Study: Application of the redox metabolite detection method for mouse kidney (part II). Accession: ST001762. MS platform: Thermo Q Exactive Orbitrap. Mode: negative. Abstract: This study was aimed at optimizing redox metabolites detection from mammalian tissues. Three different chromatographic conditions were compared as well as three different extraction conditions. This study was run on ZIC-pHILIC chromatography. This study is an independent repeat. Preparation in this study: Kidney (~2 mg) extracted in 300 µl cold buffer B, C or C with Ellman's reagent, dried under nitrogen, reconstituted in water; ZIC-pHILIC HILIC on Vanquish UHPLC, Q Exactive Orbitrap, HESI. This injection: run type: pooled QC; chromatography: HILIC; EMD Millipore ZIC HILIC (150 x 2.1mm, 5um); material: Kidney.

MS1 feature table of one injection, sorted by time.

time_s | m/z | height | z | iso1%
87 | 156.943 | 5.7e4 | - | -
88 | 116.959 | 4.8e5 | - | -
88 | 282.910 | 5.0e4 | - | -
90 | 125.900 | 5.8e4 | - | -
90 | 94.977 | 5.5e4 | - | -
91 | 360.888 | 8.4e4 | - | -
91 | 116.080 | 5.4e4 | - | -
94 | 206.950 | 1.4e5 | - | -
94 | 276.931 | 7.5e4 | - | -
99 | 114.936 | 2.8e5 | - | -
100 | 94.977 | 5.2e4 | - | -
100 | 221.118 | 4.7e4 | - | -
102 | 94.984 | 5.5e4 | - | -
103 | 463.263 | 1.4e5 | 2 | 53
103 | 486.256 | 1.0e5 | 2 | 71
103 | 592.364 | 8.7e4 | 2 | 70
103 | 175.025 | 8.6e4 | - | -
103 | 485.249 | 8.6e4 | - | -
103 | 232.925 | 5.7e4 | - | -
103 | 239.871 | 5.0e4 | - | -
105 | 817.506 | 4.6e5 | 1 | 52
105 | 909.553 | 3.8e5 | 1 | 42
105 | 819.521 | 3.5e5 | 1 | 47
105 | 462.257 | 3.1e5 | 2 | 50
105 | 745.505 | 3.1e5 | - | -
105 | 776.503 | 3.0e5 | 1 | 54
105 | 461.249 | 2.9e5 | 2 | 46
105 | 793.506 | 1.7e5 | 1 | 55
105 | 841.508 | 1.7e5 | 1 | 61
105 | 769.506 | 1.7e5 | - | -
105 | 721.506 | 1.6e5 | - | -
105 | 833.520 | 1.4e5 | - | -
105 | 402.745 | 1.4e5 | - | -
105 | 795.520 | 1.1e5 | - | -
105 | 474.257 | 1.0e5 | 2 | 53
105 | 475.264 | 1.0e5 | 2 | 68
105 | 832.516 | 9.7e4 | - | -
105 | 367.358 | 8.6e4 | - | -
105 | 221.155 | 8.4e4 | - | -
105 | 861.554 | 8.0e4 | - | -
105 | 83.060 | 7.4e4 | - | -
105 | 235.134 | 5.6e4 | - | -
106 | 416.761 | 2.0e5 | 2 | 39
106 | 390.745 | 1.9e5 | 1 | 24
106 | 403.753 | 7.5e4 | - | -
106 | 806.502 | 4.7e5 | 1 | 58
106 | 773.537 | 4.1e5 | 1 | 63
106 | 772.532 | 4.1e5 | - | -
106 | 459.294 | 4.1e5 | 1 | 46
106 | 857.524 | 3.9e5 | 1 | 45
106 | 881.523 | 3.2e5 | 1 | 66
106 | 790.542 | 2.7e5 | 1 | 45
106 | 771.521 | 2.5e5 | - | -
106 | 808.516 | 2.4e5 | 1 | 54
106 | 80.965 | 2.2e5 | - | -
106 | 883.537 | 2.1e5 | - | -
106 | 786.537 | 1.7e5 | - | -
106 | 627.501 | 1.1e5 | 1 | 47
106 | 421.226 | 1.1e5 | - | -
106 | 125.900 | 1.1e5 | - | -
106 | 473.309 | 1.0e5 | 1 | 32
106 | 737.498 | 1.0e5 | - | -
106 | 392.761 | 9.1e4 | - | -
106 | 365.343 | 8.8e4 | 1 | 8
106 | 432.279 | 7.0e4 | - | -
106 | 473.249 | 6.5e4 | - | -
106 | 341.196 | 5.1e4 | - | -
106 | 83.059 | 5.0e4 | - | -
106 | 223.076 | 4.9e4 | - | -
108 | 321.210 | 9.2e4 | - | -
108 | 337.205 | 8.5e4 | - | -
108 | 746.515 | 4.8e5 | - | -
108 | 788.526 | 4.6e5 | 1 | 49
108 | 722.515 | 3.6e5 | 1 | 50
108 | 770.516 | 2.6e5 | - | -
108 | 750.547 | 8.0e4 | - | -
108 | 432.221 | 6.5e4 | - | -
108 | 249.170 | 6.3e4 | - | -
108 | 381.232 | 5.8e4 | - | -
109 | 890.558 | 3.5e5 | - | -
109 | 845.579 | 3.5e5 | - | -
109 | 876.581 | 3.0e5 | - | -
109 | 850.565 | 3.0e5 | 1 | 71
109 | 309.174 | 2.9e5 | - | -
109 | 879.599 | 2.6e5 | - | -
109 | 736.495 | 1.9e5 | - | -
109 | 96.287 | 1.7e5 | - | -
109 | 786.510 | 1.5e5 | - | -
109 | 397.227 | 1.3e5 | - | -
109 | 355.321 | 7.3e4 | - | -
109 | 434.237 | 6.7e4 | - | -
109 | 429.374 | 5.8e4 | - | -
109 | 435.957 | 5.6e4 | - | -
109 | 441.253 | 5.5e4 | - | -
109 | 404.255 | 5.0e4 | - | -
109 | 357.280 | 4.9e4 | - | -
111 | 534.489 | 4.9e5 | 1 | 35
111 | 536.504 | 2.0e5 | 1 | 43
111 | 362.237 | 8.8e4 | - | -
111 | 309.280 | 4.9e5 | 1 | 17
111 | 269.248 | 4.6e5 | - | -
111 | 297.153 | 4.5e5 | - | -
111 | 894.591 | 4.1e5 | 1 | 50
111 | 239.059 | 3.6e5 | - | -
111 | 892.574 | 3.2e5 | - | -
111 | 331.264 | 2.5e5 | 1 | 34
111 | 840.544 | 2.4e5 | 1 | 67
111 | 353.200 | 2.4e5 | 1 | 11
111 | 342.247 | 1.9e5 | - | -
111 | 555.273 | 1.8e5 | - | -
111 | 838.566 | 1.3e5 | - | -
111 | 864.544 | 1.3e5 | - | -
111 | 94.845 | 8.1e4 | - | -
111 | 93.619 | 7.6e4 | - | -
111 | 531.272 | 6.5e4 | - | -
111 | 333.280 | 6.2e4 | - | -
111 | 234.158 | 5.0e4 | - | -
112 | 299.259 | 2.8e5 | 1 | 9
112 | 313.078 | 2.3e5 | - | -
112 | 325.275 | 1.2e5 | - | -
112 | 507.272 | 7.5e4 | - | -
112 | 307.264 | 3.9e5 | - | -
112 | 267.233 | 2.6e5 | - | -
112 | 297.047 | 2.2e5 | - | -
112 | 255.247 | 1.7e5 | - | -
112 | 410.012 | 1.4e5 | - | -
112 | 340.203 | 1.4e5 | - | -
112 | 556.277 | 1.2e5 | - | -
112 | 793.546 | 1.0e5 | - | -
112 | 96.397 | 1.0e5 | - | -
112 | 96.398 | 9.9e4 | - | -
112 | 483.273 | 8.6e4 | - | -
112 | 391.247 | 8.0e4 | - | -
112 | 410.000 | 7.8e4 | - | -
112 | 310.177 | 7.7e4 | - | -
112 | 292.191 | 7.3e4 | - | -
112 | 698.486 | 7.0e4 | - | -
112 | 250.153 | 6.7e4 | - | -
113 | 255.221 | 6.4e4 | - | -
114 | 824.548 | 4.4e5 | - | -
114 | 454.968 | 2.3e5 | - | -
114 | 826.562 | 2.0e5 | - | -
114 | 896.602 | 1.9e5 | - | -
114 | 828.579 | 1.7e5 | - | -
114 | 816.543 | 1.6e5 | - | -
114 | 893.578 | 1.5e5 | - | -
114 | 270.251 | 1.5e5 | - | -
114 | 411.979 | 1.3e5 | - | -
114 | 96.285 | 1.3e5 | - | -
114 | 94.732 | 1.1e5 | - | -
114 | 94.734 | 1.1e5 | - | -
114 | 365.164 | 1.1e5 | - | -
114 | 221.154 | 1.0e5 | - | -
114 | 714.511 | 9.9e4 | - | -
114 | 297.280 | 9.3e4 | - | -
114 | 275.201 | 8.7e4 | - | -
114 | 295.264 | 8.6e4 | - | -
114 | 298.156 | 8.4e4 | - | -
114 | 74.991 | 7.5e4 | - | -
114 | 509.288 | 7.2e4 | - | -
115 | 846.591 | 5.2e5 | 1 | 44
115 | 878.596 | 3.8e5 | - | -
115 | 347.034 | 2.9e5 | 1 | 19
115 | 792.544 | 2.7e5 | - | -
115 | 283.256 | 2.3e5 | - | -
115 | 391.024 | 2.0e5 | - | -
115 | 251.201 | 1.9e5 | - | -
115 | 297.243 | 1.8e5 | - | -
115 | 132.929 | 1.7e5 | - | -
115 | 271.227 | 1.4e5 | - | -
115 | 223.028 | 1.3e5 | - | -
115 | 244.985 | 1.3e5 | - | -
115 | 285.222 | 1.3e5 | - | -
115 | 315.290 | 1.2e5 | - | -
115 | 334.993 | 1.0e5 | - | -
115 | 308.267 | 9.7e4 | - | -
115 | 295.227 | 9.7e4 | - | -
115 | 260.992 | 8.8e4 | - | -
115 | 332.005 | 7.1e4 | - | -
115 | 234.158 | 7.0e4 | - | -
115 | 431.030 | 6.8e4 | - | -
115 | 99.045 | 6.6e4 | - | -
115 | 344.153 | 6.3e4 | - | -
115 | 251.129 | 5.2e4 | - | -
117 | 795.562 | 4.4e5 | - | -
117 | 223.170 | 3.3e5 | 1 | 21
117 | 227.997 | 3.0e5 | - | -
117 | 291.003 | 1.7e5 | - | -
117 | 248.080 | 1.4e5 | - | -
117 | 568.269 | 1.3e5 | - | -
117 | 275.008 | 1.2e5 | - | -
117 | 393.022 | 1.2e5 | - | -
117 | 440.952 | 1.1e5 | - | -
117 | 241.181 | 1.1e5 | - | -
117 | 614.457 | 1.1e5 | - | -
117 | 548.965 | 8.6e4 | - | -
117 | 307.081 | 8.2e4 | - | -
117 | 93.620 | 7.6e4 | - | -
117 | 220.147 | 7.5e4 | - | -
117 | 343.260 | 7.1e4 | - | -
117 | 233.190 | 7.1e4 | - | -
117 | 390.240 | 6.6e4 | - | -
117 | 473.682 | 5.5e4 | - | -
117 | 236.105 | 5.5e4 | - | -
118 | 225.186 | 4.3e5 | - | -
118 | 197.155 | 2.1e5 | - | -
118 | 265.157 | 2.0e5 | - | -
118 | 324.091 | 1.1e5 | - | -
118 | 269.212 | 9.3e4 | - | -
118 | 223.134 | 8.6e4 | - | -
118 | 268.236 | 7.9e4 | - | -
118 | 485.682 | 6.0e4 | - | -
118 | 291.124 | 5.8e4 | - | -
118 | 236.096 | 5.7e4 | - | -
118 | 280.059 | 5.6e4 | - | -
118 | 320.993 | 5.5e4 | - | -
118 | 377.008 | 5.5e4 | - | -
118 | 305.211 | 5.1e4 | - | -
118 | 265.163 | 5.0e4 | - | -
118 | 454.316 | 4.9e4 | - | -
118 | 373.045 | 4.7e4 | - | -
119 | 316.949 | 1.2e5 | - | -
119 | 274.001 | 5.5e4 | - | -
120 | 547.962 | 3.5e5 | - | -
120 | 96.977 | 3.5e5 | - | -
120 | 314.950 | 3.0e5 | - | -
120 | 524.299 | 2.9e5 | 1 | 37
120 | 200.174 | 1.7e5 | - | -
120 | 825.551 | 1.7e5 | - | -
120 | 549.959 | 1.5e5 | 1 | 39
120 | 621.306 | 1.5e5 | - | -
120 | 385.223 | 1.4e5 | - | -
120 | 822.580 | 1.4e5 | - | -
120 | 796.566 | 1.3e5 | - | -
120 | 354.102 | 1.1e5 | - | -
120 | 299.202 | 1.0e5 | - | -
120 | 169.087 | 1.0e5 | - | -
120 | 793.547 | 9.6e4 | - | -
120 | 238.189 | 9.1e4 | - | -
120 | 244.137 | 7.6e4 | - | -
120 | 84.842 | 7.3e4 | - | -
120 | 249.186 | 7.1e4 | - | -
120 | 299.026 | 6.0e4 | - | -
120 | 261.646 | 5.9e4 | - | -
120 | 313.238 | 5.6e4 | - | -
120 | 308.981 | 5.4e4 | - | -
120 | 254.176 | 5.3e4 | - | -
121 | 762.553 | 4.4e5 | - | -
121 | 643.291 | 3.2e5 | 1 | 43
121 | 501.281 | 1.7e5 | - | -
121 | 240.160 | 1.4e5 | - | -
121 | 183.139 | 1.3e5 | - | -
121 | 283.256 | 1.1e5 | - | -
121 | 266.139 | 1.1e5 | - | -
121 | 239.201 | 1.0e5 | - | -
121 | 880.609 | 9.3e4 | - | -
121 | 213.150 | 8.4e4 | - | -
121 | 597.305 | 8.3e4 | - | -
121 | 270.171 | 7.2e4 | - | -
121 | 285.086 | 7.0e4 | - | -
121 | 240.059 | 6.7e4 | - | -
121 | 350.985 | 6.4e4 | - | -
121 | 552.272 | 5.6e4 | - | -
121 | 522.283 | 5.2e4 | - | -
122 | 629.331 | 1.4e5 | 1 | 40
122 | 615.172 | 6.8e4 | - | -
122 | 821.577 | 4.0e5 | - | -
122 | 478.294 | 3.4e5 | - | -
122 | 616.473 | 3.0e5 | 1 | 46
122 | 571.289 | 2.4e5 | 1 | 28
122 | 258.007 | 2.2e5 | 1 | 18
122 | 476.278 | 2.1e5 | 1 | 33
122 | 462.299 | 1.8e5 | 1 | 8
122 | 464.315 | 1.5e5 | - | -
122 | 544.267 | 1.4e5 | 1 | 24
122 | 848.604 | 1.3e5 | - | -
122 | 213.102 | 1.2e5 | - | -
122 | 486.343 | 1.1e5 | - | -
122 | 595.289 | 1.1e5 | - | -
122 | 242.221 | 1.0e5 | - | -
122 | 228.160 | 1.0e5 | - | -
122 | 612.390 | 9.9e4 | - | -
122 | 102.056 | 9.2e4 | - | -
122 | 371.207 | 9.0e4 | - | -
122 | 269.139 | 8.7e4 | - | -
122 | 170.028 | 8.1e4 | - | -
122 | 496.267 | 7.9e4 | - | -
122 | 671.467 | 7.3e4 | - | -
122 | 272.186 | 7.0e4 | - | -
122 | 508.327 | 6.5e4 | - | -
122 | 243.196 | 6.5e4 | - | -
122 | 622.310 | 6.3e4 | - | -
122 | 253.144 | 6.1e4 | - | -
122 | 411.242 | 5.8e4 | - | -
122 | 459.250 | 5.8e4 | - | -
122 | 307.583 | 5.5e4 | - | -
122 | 386.226 | 5.4e4 | - | -
122 | 91.040 | 4.7e4 | - | -
124 | 628.327 | 4.1e5 | - | -
124 | 604.326 | 3.9e5 | - | -
124 | 226.145 | 3.3e5 | 1 | 14
124 | 583.345 | 3.3e5 | - | -
124 | 322.047 | 1.6e5 | - | -
124 | 261.007 | 1.6e5 | - | -
124 | 238.145 | 1.2e5 | - | -
124 | 211.134 | 1.0e5 | - | -
124 | 642.489 | 7.2e4 | - | -
124 | 598.373 | 7.1e4 | - | -
124 | 607.345 | 6.8e4 | - | -
124 | 386.212 | 5.8e4 | - | -
124 | 239.129 | 5.2e4 | - | -
124 | 367.358 | 5.1e4 | - | -
124 | 615.461 | 4.8e4 | - | -
124 | 643.318 | 4.7e4 | - | -
125 | 427.213 | 7.7e4 | - | -
125 | 329.190 | 1.5e5 | 1 | 17
125 | 221.182 | 5.9e4 | - | -
125 | 133.945 | 5.4e4 | - | -
125 | 88.988 | 5.3e4 | - | -
125 | 270.117 | 5.0e4 | - | -
127 | 185.155 | 3.7e5 | - | -
127 | 435.252 | 3.2e5 | 1 | 19
127 | 169.123 | 2.5e5 | - | -
127 | 436.283 | 2.2e5 | 1 | 23
127 | 316.041 | 1.8e5 | 1 | 4
127 | 605.329 | 1.6e5 | - | -
127 | 570.342 | 1.6e5 | 1 | 41
127 | 239.165 | 1.5e5 | 1 | 5
127 | 606.341 | 1.2e5 | - | -
127 | 300.935 | 1.2e5 | - | -
127 | 479.297 | 1.1e5 | - | -
127 | 484.328 | 1.1e5 | - | -
127 | 191.108 | 9.6e4 | - | -
127 | 463.283 | 9.3e4 | - | -
127 | 187.134 | 8.2e4 | - | -
127 | 568.363 | 7.9e4 | - | -
127 | 750.550 | 7.5e4 | - | -
127 | 488.359 | 6.9e4 | - | -
127 | 143.035 | 6.6e4 | - | -
127 | 465.319 | 5.8e4 | - | -
127 | 221.082 | 5.7e4 | - | -
127 | 522.356 | 5.6e4 | - | -
127 | 457.235 | 5.5e4 | - | -
127 | 424.343 | 5.4e4 | - | -
127 | 90.010 | 5.4e4 | - | -
127 | 147.017 | 5.1e4 | - | -
128 | 437.267 | 4.9e5 | 1 | 33
128 | 460.328 | 2.0e5 | - | -
128 | 244.155 | 1.9e5 | 1 | 8
128 | 433.236 | 1.8e5 | 1 | 27
128 | 183.102 | 1.5e5 | - | -
128 | 117.056 | 1.3e5 | - | -
128 | 559.335 | 1.1e5 | 1 | 27
128 | 554.311 | 1.1e5 | - | -
128 | 540.330 | 1.0e5 | - | -
128 | 789.531 | 8.5e4 | - | -
128 | 126.092 | 7.2e4 | - | -
128 | 153.092 | 7.1e4 | - | -
128 | 258.117 | 6.6e4 | - | -
128 | 220.147 | 6.5e4 | - | -
128 | 225.149 | 6.2e4 | - | -
128 | 290.116 | 5.4e4 | - | -
128 | 450.263 | 5.2e4 | - | -
128 | 302.933 | 4.8e4 | - | -
128 | 566.347 | 4.7e4 | - | -
130 | 200.129 | 2.6e5 | - | -
130 | 155.108 | 1.5e5 | - | -
130 | 163.113 | 1.0e5 | - | -
130 | 431.218 | 9.1e4 | - | -
130 | 166.040 | 8.5e4 | - | -
130 | 243.992 | 8.1e4 | - | -
130 | 99.009 | 6.7e4 | - | -
130 | 210.113 | 6.3e4 | - | -
130 | 292.192 | 6.1e4 | - | -
131 | 558.332 | 5.4e5 | - | -
131 | 494.325 | 1.4e5 | - | -
131 | 207.139 | 9.9e4 | - | -
131 | 199.134 | 8.2e4 | - | -
131 | 398.328 | 7.1e4 | - | -
131 | 131.035 | 7.0e4 | - | -
131 | 412.117 | 6.8e4 | - | -
131 | 113.024 | 6.3e4 | - | -
131 | 74.991 | 5.9e4 | - | -
131 | 555.315 | 4.9e4 | - | -
132 | 578.309 | 6.7e4 | - | -
133 | 542.346 | 4.2e5 | 1 | 29
133 | 198.113 | 1.8e5 | - | -
133 | 141.092 | 1.4e5 | - | -
133 | 301.157 | 1.3e5 | 1 | 29
133 | 242.140 | 1.1e5 | - | -
133 | 163.062 | 1.1e5 | - | -
133 | 99.045 | 8.1e4 | - | -
133 | 556.371 | 6.0e4 | - | -
133 | 461.331 | 5.8e4 | - | -
133 | 180.019 | 5.4e4 | - | -
133 | 96.287 | 5.1e4 | - | -
133 | 229.144 | 4.9e4 | - | -
133 | 194.988 | 4.8e4 | - | -
133 | 458.312 | 4.8e4 | - | -
133 | 454.318 | 4.7e4 | - | -
